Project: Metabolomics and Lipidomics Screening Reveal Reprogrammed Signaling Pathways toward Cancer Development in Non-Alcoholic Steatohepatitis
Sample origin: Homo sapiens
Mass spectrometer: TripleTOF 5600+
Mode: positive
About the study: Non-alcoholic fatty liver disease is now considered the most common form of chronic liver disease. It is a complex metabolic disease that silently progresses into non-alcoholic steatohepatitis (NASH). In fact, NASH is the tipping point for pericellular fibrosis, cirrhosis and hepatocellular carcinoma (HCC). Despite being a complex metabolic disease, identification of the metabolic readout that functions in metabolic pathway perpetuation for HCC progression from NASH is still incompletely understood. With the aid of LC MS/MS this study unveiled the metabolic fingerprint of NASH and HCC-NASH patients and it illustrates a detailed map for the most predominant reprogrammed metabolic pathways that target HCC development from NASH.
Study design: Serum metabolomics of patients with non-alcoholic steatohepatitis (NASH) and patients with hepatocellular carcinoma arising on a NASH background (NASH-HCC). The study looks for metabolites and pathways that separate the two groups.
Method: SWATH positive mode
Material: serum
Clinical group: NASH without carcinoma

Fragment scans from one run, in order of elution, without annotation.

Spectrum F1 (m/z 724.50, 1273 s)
# minor
540.4712, 664.4611, 665.4753, 681.4419, 682.4338, 683.5547, 704.5551, 711.4913, 713.5007, 715.5611, 716.5648, 717.5149
# intermediate
185.0759, 680.4406, 703.5672
# dominant
184.0719, 701.5568, 702.5602

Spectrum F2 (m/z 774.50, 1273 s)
# minor
185.0759, 721.4777, 737.4523, 738.4502, 739.4712, 762.5884, 766.5623, 767.5732, 768.5883, 769.5822, 770.4984, 771.5241, 772.5636
# intermediate
761.5837
# dominant
184.0717, 758.5660, 759.5708, 760.5787

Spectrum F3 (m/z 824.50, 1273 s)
# minor
801.5648, 812.6688
# intermediate
763.4656, 800.5427, 804.5438, 805.5322, 807.5559, 812.6150, 818.6088, 821.5261
# dominant
184.0731, 806.5641, 808.5874, 809.5910, 810.6008, 811.6100, 820.5269, 822.5411

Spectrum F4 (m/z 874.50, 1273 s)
# dominant
599.5029, 627.5381, 739.5172, 796.5236, 797.5359, 851.6058, 854.4949, 855.4839, 855.5552, 856.5654, 857.5506, 859.5223, 862.5668, 866.5169, 868.5549, 869.5521, 870.4651, 872.5073

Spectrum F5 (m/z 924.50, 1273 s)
# dominant
551.3128, 627.5315, 739.5113, 796.5181, 797.5247, 904.5116, 905.4837, 906.2634, 906.5070, 907.6456, 908.6581, 909.5479, 911.5780, 912.4271, 913.6221, 916.4939, 919.4515, 922.0287

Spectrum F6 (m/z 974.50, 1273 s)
# dominant
473.3622, 489.3571, 503.3171, 505.3223, 513.3480, 515.3640, 525.3039, 529.3352, 531.3440, 547.2789, 553.3140, 739.5091, 797.5154, 953.5739, 959.4560, 961.5978, 963.4820, 964.6967

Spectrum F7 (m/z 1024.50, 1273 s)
# dominant
529.3336, 531.3435, 553.3440, 557.3706, 569.2942, 575.3736, 739.5104, 740.5228, 1004.5883, 1005.7372, 1006.3502, 1007.1823, 1013.6402, 1014.6927, 1017.6718, 1018.6673, 1021.7314, 1022.4609

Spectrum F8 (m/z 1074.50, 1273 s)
# dominant
739.5234, 740.5054, 796.5314, 1050.6681, 1051.6765, 1055.7144, 1057.7286, 1058.5591, 1059.4614, 1061.7527, 1062.7115, 1063.5797, 1064.5587, 1066.6061, 1067.5182, 1068.7000, 1072.6154, 1072.8068

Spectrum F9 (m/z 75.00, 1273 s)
# minor
50.0175, 53.0382, 54.0008, 55.0550, 56.0513, 58.0305, 61.0380, 65.0388, 68.0502, 70.0648, 72.0807
# intermediate
53.0034, 60.0496, 69.0452
# dominant
59.0497

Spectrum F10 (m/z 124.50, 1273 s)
# intermediate
55.0571, 57.0707, 58.0665, 59.0728, 66.0415, 67.0547, 72.0798, 73.0634, 77.0382, 79.0533, 91.0544, 108.0785, 109.0129, 121.0297, 122.1003
# dominant
59.0500, 65.0390, 118.0863

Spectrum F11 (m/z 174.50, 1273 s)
# minor
55.0532, 81.0692, 91.0525, 109.1001
# intermediate
57.0691, 77.0374, 79.0546, 102.0905, 133.0646, 135.0413, 135.0999, 143.0830, 159.1563, 163.0378, 165.1313, 170.0954
# dominant
149.0214, 158.1529

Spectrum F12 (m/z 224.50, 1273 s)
# intermediate
77.0370, 79.0546, 81.0687, 91.0520, 93.0704, 105.0720, 119.0847, 135.1159, 145.1003, 155.0719, 159.0652, 177.0502, 181.1131, 217.1045, 219.1720, 220.1752
# dominant
149.0227, 205.1580

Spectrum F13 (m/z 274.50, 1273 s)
# minor
57.0687, 67.0532, 81.0684, 95.0831, 121.0276, 201.0434, 205.0855, 256.2993, 270.2805
# intermediate
150.0257
# dominant
149.0226

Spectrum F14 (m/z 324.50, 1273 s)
# intermediate
123.1176, 133.0993, 139.0016, 153.0717, 277.2127, 281.2292, 305.3059, 312.3223
# dominant
135.1180, 151.0986, 301.1452, 304.2981, 307.2476, 311.2556, 312.2733, 313.2645, 317.1231, 319.2830

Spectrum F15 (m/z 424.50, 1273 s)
# intermediate
133.0967, 401.3240, 413.2253, 417.3121
# dominant
239.1487, 357.2812, 359.2929, 377.3156, 385.3085, 387.3185, 403.3167, 405.3358, 411.3247, 413.3310, 414.3011, 415.3531, 419.3102, 421.3333

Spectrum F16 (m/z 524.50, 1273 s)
# dominant
327.2012, 457.3661, 473.3613, 475.3802, 491.3743, 493.3910, 501.3922, 502.3979, 503.3188, 505.3310, 507.3528, 509.3667, 513.3545, 515.3707, 516.3724, 517.3881, 519.4025, 521.3225

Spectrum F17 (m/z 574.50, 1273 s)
# dominant
279.2321, 371.2299, 550.6266, 551.3724, 555.3555, 557.3676, 558.3694, 559.3914, 559.4700, 560.3885, 560.4691, 561.4863, 563.4287, 567.2850, 569.3052, 570.4563, 571.3403, 571.4553

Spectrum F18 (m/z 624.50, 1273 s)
# intermediate
611.1849, 612.1777
# dominant
184.0728, 355.0695, 604.4241, 605.4261, 607.4359, 609.4548, 610.1850, 613.3297, 614.4868, 615.4669, 616.4431, 617.4592, 618.4474, 619.4779, 620.4731, 621.4556

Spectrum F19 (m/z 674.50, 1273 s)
# minor
105.0687, 651.4260, 656.4095, 659.4277, 659.5086, 660.4211, 661.4240, 664.4487, 665.4320
# intermediate
654.4468, 655.4319, 657.4273, 658.5118, 663.4387, 670.4687, 671.4547
# dominant
184.0735, 653.4425

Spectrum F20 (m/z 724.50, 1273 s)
# minor
185.0758, 540.4756, 664.4658, 665.4705, 681.4424, 682.4459, 683.5530, 704.5643, 711.4712, 715.5649, 719.5646, 720.5598, 722.5099
# intermediate
680.4427, 703.5626
# dominant
184.0722, 701.5563, 702.5595

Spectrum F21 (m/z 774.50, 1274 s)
# minor
185.0747, 737.4437, 738.4559, 739.4590, 754.5468, 762.5796, 766.5679, 767.5699, 768.5836, 769.5892, 770.5804, 772.5656
# intermediate
761.5832
# dominant
184.0707, 758.5644, 759.5688, 760.5766

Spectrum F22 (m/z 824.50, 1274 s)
# intermediate
739.5175, 763.4697, 800.5490, 804.5458, 807.5604, 812.5973, 813.5012, 813.6132, 818.5966, 821.5425
# dominant
184.0736, 806.5599, 808.5857, 809.5908, 810.5955, 811.6216, 820.5277, 822.5372

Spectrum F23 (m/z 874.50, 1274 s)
# dominant
184.0716, 599.5045, 600.5036, 739.5151, 796.5191, 797.5262, 798.5428, 850.5743, 851.5370, 854.4877, 856.5483, 857.5374, 858.4933, 859.5106, 864.5091, 870.4440, 871.4717, 872.4347

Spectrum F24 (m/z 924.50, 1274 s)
# dominant
503.3250, 508.3419, 513.3498, 529.3351, 627.5374, 628.5369, 739.5176, 796.5181, 798.5413, 887.5614, 901.5116, 903.5801, 904.5557, 905.5833, 907.2772, 910.5534, 917.5057, 919.4720

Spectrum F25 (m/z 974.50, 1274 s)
# dominant
503.3116, 531.3397, 547.3303, 551.3188, 680.4431, 739.5104, 740.5017, 822.5378, 951.6539, 951.7509, 952.4130, 953.5679, 954.4113, 959.6332, 962.6329, 963.5027, 966.6840, 967.6300

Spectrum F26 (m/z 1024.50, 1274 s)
# dominant
529.3312, 531.3464, 569.2891, 573.3798, 589.2585, 739.5172, 740.5240, 796.5240, 1006.6448, 1011.5416, 1012.6061, 1012.7424, 1013.5944, 1014.4209, 1014.6640, 1017.6906, 1020.3436, 1022.6749

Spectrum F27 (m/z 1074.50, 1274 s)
# dominant
567.2844, 575.3588, 587.3178, 739.5200, 740.5184, 796.5294, 798.5466, 1052.8169, 1054.1759, 1054.4596, 1060.6804, 1060.8119, 1063.7185, 1064.6210, 1067.7666, 1069.7380, 1070.6636, 1071.6217

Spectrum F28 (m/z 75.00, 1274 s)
# minor
50.0156, 53.0374, 55.0559, 60.0788, 61.0264, 65.0383, 70.0657
# intermediate
53.0020, 60.0474, 69.0447
# dominant
59.0489

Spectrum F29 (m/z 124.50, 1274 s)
# intermediate
59.0719, 72.0800, 73.0643, 77.0390, 81.0540, 89.0566, 91.0529, 93.0371, 93.0544, 106.0655, 107.0749, 114.0928, 121.0287, 122.0971
# dominant
58.0642, 59.0485, 65.0378, 118.0861

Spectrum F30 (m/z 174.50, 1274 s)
# minor
73.0626, 79.0527, 93.0647, 152.1422, 156.0767, 159.1567, 162.1177, 163.0363, 163.1216, 170.0961
# intermediate
57.0695, 102.0900, 133.0814, 135.0438, 135.1059, 158.0930
# dominant
149.0210, 158.1534

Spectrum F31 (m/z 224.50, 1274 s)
# intermediate
77.0374, 91.0521, 93.0691, 95.0823, 129.0662, 135.1164, 145.1010, 150.0264, 159.0644, 163.1477, 177.1305, 203.1427, 206.1617, 217.1080, 219.1753, 220.1818
# dominant
149.0223, 205.1589

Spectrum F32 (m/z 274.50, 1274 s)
# minor
57.0693, 67.0543, 81.0690, 95.0843, 121.0281, 150.0275, 201.0470, 205.0858, 256.2998, 259.2082, 263.2335, 270.2825
# dominant
149.0234

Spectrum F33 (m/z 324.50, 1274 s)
# intermediate
57.0706, 314.1622
# dominant
112.8970, 121.0985, 133.0970, 147.0805, 151.0984, 175.1505, 263.2391, 301.1443, 304.2996, 307.2494, 311.2555, 317.1150, 318.2857, 319.2798, 320.2892, 321.2272

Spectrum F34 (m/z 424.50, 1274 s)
# dominant
133.0900, 185.0782, 239.1494, 375.3010, 377.3156, 383.3024, 385.3084, 387.3257, 403.3258, 405.3372, 413.3199, 414.3058, 415.2890, 415.3467, 417.3343, 419.3147, 421.3390, 422.3464

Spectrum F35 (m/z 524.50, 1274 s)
# dominant
327.2014, 457.3701, 473.3640, 475.3832, 491.3725, 493.3898, 501.3932, 502.3936, 503.3240, 505.3298, 507.3527, 509.3700, 513.3533, 515.3711, 516.3774, 517.3892, 519.4032, 521.3252

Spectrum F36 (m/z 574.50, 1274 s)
# intermediate
517.3864, 560.4005, 569.3082
# dominant
279.2311, 371.2278, 550.6255, 551.3613, 553.4161, 555.3569, 557.3687, 558.3707, 559.3920, 559.4725, 560.4739, 561.4899, 570.4599, 571.3367, 571.4585

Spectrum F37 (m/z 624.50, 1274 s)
# intermediate
415.2543, 601.4763, 607.4306, 612.1810, 616.4650, 618.4605
# dominant
184.0725, 355.0703, 605.4188, 609.4540, 610.1849, 611.1837, 614.4791, 615.4597, 617.4612, 619.4811, 620.4761, 621.4374

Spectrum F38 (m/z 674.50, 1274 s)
# minor
105.0688, 459.2757, 533.3854, 659.5073, 661.4089, 664.4361, 665.4289, 667.4356, 671.4146, 671.4661
# intermediate
654.4469, 655.4225, 657.4280, 658.5080, 663.4365, 670.4705
# dominant
184.0721, 653.4403

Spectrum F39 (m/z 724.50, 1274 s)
# minor
185.0764, 540.4781, 664.4645, 665.4733, 681.4482, 682.4476, 704.5759, 711.4874, 713.5129, 715.5790, 719.5618, 720.5609, 721.5428
# intermediate
680.4415, 703.5678
# dominant
184.0728, 701.5585, 702.5638

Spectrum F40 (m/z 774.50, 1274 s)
# minor
185.0764, 737.4551, 738.4526, 739.4637, 754.5342, 762.5894, 766.5733, 767.5673, 768.5944, 769.5897, 770.5162, 771.5365, 772.5681
# intermediate
761.5880
# dominant
184.0732, 758.5712, 759.5759, 760.5851

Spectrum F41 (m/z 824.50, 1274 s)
# intermediate
763.4659, 765.4752, 800.5517, 805.5450, 807.5648, 812.6175, 816.5718, 818.5948, 821.5367
# dominant
184.0749, 804.5413, 806.5599, 808.5859, 809.5886, 810.6025, 811.6082, 820.5367, 822.5412

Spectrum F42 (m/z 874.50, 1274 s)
# dominant
184.0721, 599.5075, 600.5089, 603.5266, 739.5102, 740.5247, 796.5267, 797.5244, 798.5541, 850.5472, 854.4911, 855.5624, 857.5585, 858.5950, 860.5412, 860.6841, 867.5198, 872.4664

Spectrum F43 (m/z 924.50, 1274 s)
# dominant
627.5339, 628.5342, 629.5444, 739.4998, 796.5161, 887.5880, 901.5167, 903.5283, 903.6591, 904.5953, 905.6321, 906.4672, 908.2612, 908.5071, 911.5247, 916.4498, 917.3814, 920.5037

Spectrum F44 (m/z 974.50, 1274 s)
# dominant
505.3290, 531.3248, 739.5143, 796.5248, 822.5554, 952.6306, 953.4150, 954.4114, 956.4116, 957.1750, 961.3862, 962.7032, 963.4711, 964.4746, 965.4738, 966.5044, 967.4900, 972.6641

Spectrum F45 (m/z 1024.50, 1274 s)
# dominant
525.2982, 541.2723, 557.3723, 567.2824, 569.2972, 573.3453, 613.3408, 739.5118, 796.5251, 1004.3727, 1007.6503, 1011.6259, 1012.6311, 1014.5942, 1015.6062, 1016.5505, 1017.6485, 1020.3248

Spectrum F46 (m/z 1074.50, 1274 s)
# dominant
567.2975, 739.5150, 740.5222, 796.5326, 797.5496, 822.5548, 1056.7347, 1059.6062, 1060.6459, 1062.7452, 1063.7311, 1064.7172, 1064.7869, 1067.6836, 1069.6521, 1069.7216, 1070.6277, 1071.6743

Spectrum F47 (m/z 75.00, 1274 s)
# minor
51.0219, 55.0527, 58.8695, 60.0486, 60.0803, 61.0282, 61.0391, 65.0376, 68.0538, 70.0623, 73.0637
# intermediate
53.0016, 53.0381, 69.0447
# dominant
59.0489

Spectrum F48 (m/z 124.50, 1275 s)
# intermediate
59.0726, 61.0298, 72.0796, 73.0637, 77.0392, 91.0534, 93.0612, 108.0777, 114.0898, 115.0536, 120.0806, 121.0293, 121.0788, 122.0924
# dominant
58.0643, 59.0486, 65.0380, 118.0850

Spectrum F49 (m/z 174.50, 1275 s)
# minor
73.0636, 93.0685, 129.0681, 134.0988, 135.1067, 159.0766, 159.1583, 163.0403, 163.1199, 165.1268, 172.1044
# intermediate
102.0900, 135.0436, 149.0241, 158.1009, 162.1099, 170.0957
# dominant
158.1536

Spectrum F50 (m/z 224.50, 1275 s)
# intermediate
81.0688, 93.0700, 121.1028, 129.0706, 133.0985, 145.1024, 177.0558, 177.1296, 203.1422, 206.1637, 207.1646, 217.1053, 219.1774, 220.1812, 222.1068
# dominant
149.0239, 159.0679, 205.1581

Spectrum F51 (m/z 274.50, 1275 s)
# minor
57.0708, 121.0298, 150.0273, 201.0467, 205.0858, 256.3005, 263.2365, 270.2778
# dominant
149.0242

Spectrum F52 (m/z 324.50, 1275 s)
# dominant
95.0842, 107.0756, 109.0983, 112.8963, 147.0798, 151.0956, 185.1176, 199.1677, 241.1812, 277.2174, 289.2733, 301.1422, 304.2990, 305.3057, 307.2527, 311.2538, 317.1184, 319.2837

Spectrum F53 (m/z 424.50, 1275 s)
# dominant
133.0842, 185.0799, 239.1484, 359.2953, 375.3134, 377.3046, 385.3040, 387.3236, 401.3071, 403.3285, 404.3255, 405.3400, 413.3198, 414.3005, 415.2937, 415.3530, 419.3151, 421.3393

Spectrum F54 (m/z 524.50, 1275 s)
# dominant
327.2040, 457.3679, 473.3638, 475.3857, 491.3764, 493.3886, 501.3948, 502.4003, 503.3245, 504.3270, 505.3343, 507.3535, 509.3589, 513.3584, 515.3719, 516.3730, 517.3897, 519.4050

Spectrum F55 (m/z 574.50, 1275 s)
# intermediate
572.3419
# dominant
279.2338, 371.2323, 517.3880, 550.6284, 551.3582, 553.4178, 555.3536, 557.3702, 558.3718, 559.4734, 560.4708, 561.4922, 569.3029, 569.4290, 570.4635, 571.3394, 571.4631

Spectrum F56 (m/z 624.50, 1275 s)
# intermediate
355.0690, 415.2520, 605.4176, 606.4361, 607.4245, 609.4440, 611.1816, 613.3262, 616.4494, 618.4477, 621.4064
# dominant
184.0722, 610.1826, 614.4826, 615.4546, 617.4650, 619.4786, 620.4810

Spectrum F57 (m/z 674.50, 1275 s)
# minor
105.0679, 647.3600, 656.4393, 658.4426, 659.3847, 661.4198, 664.4308
# intermediate
654.4454, 655.4305, 657.4330, 658.5082, 659.5016, 663.4369, 665.4305, 670.4664, 671.4631
# dominant
184.0735, 653.4413

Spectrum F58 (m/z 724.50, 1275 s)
# minor
540.4744, 664.4684, 680.4402, 681.4399, 682.4467, 683.5480, 704.5693, 711.4900, 715.5723, 716.5631, 719.5770, 720.5686, 722.5266
# intermediate
185.0763, 703.5684
# dominant
184.0727, 701.5610, 702.5654

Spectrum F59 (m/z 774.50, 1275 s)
# minor
185.0760, 737.4510, 738.4470, 739.4630, 754.5558, 762.5879, 766.5700, 767.4887, 767.5693, 768.5883, 769.5963, 770.5174, 772.5820
# intermediate
761.5858
# dominant
184.0724, 758.5689, 759.5736, 760.5814

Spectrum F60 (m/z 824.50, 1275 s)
# minor
739.5170
# intermediate
763.4720, 804.5405, 805.5422, 807.5574, 816.5833, 818.6080, 819.5906, 821.5406
# dominant
184.0738, 806.5645, 808.5863, 809.5922, 810.6005, 811.6151, 812.5995, 820.5225, 822.5431
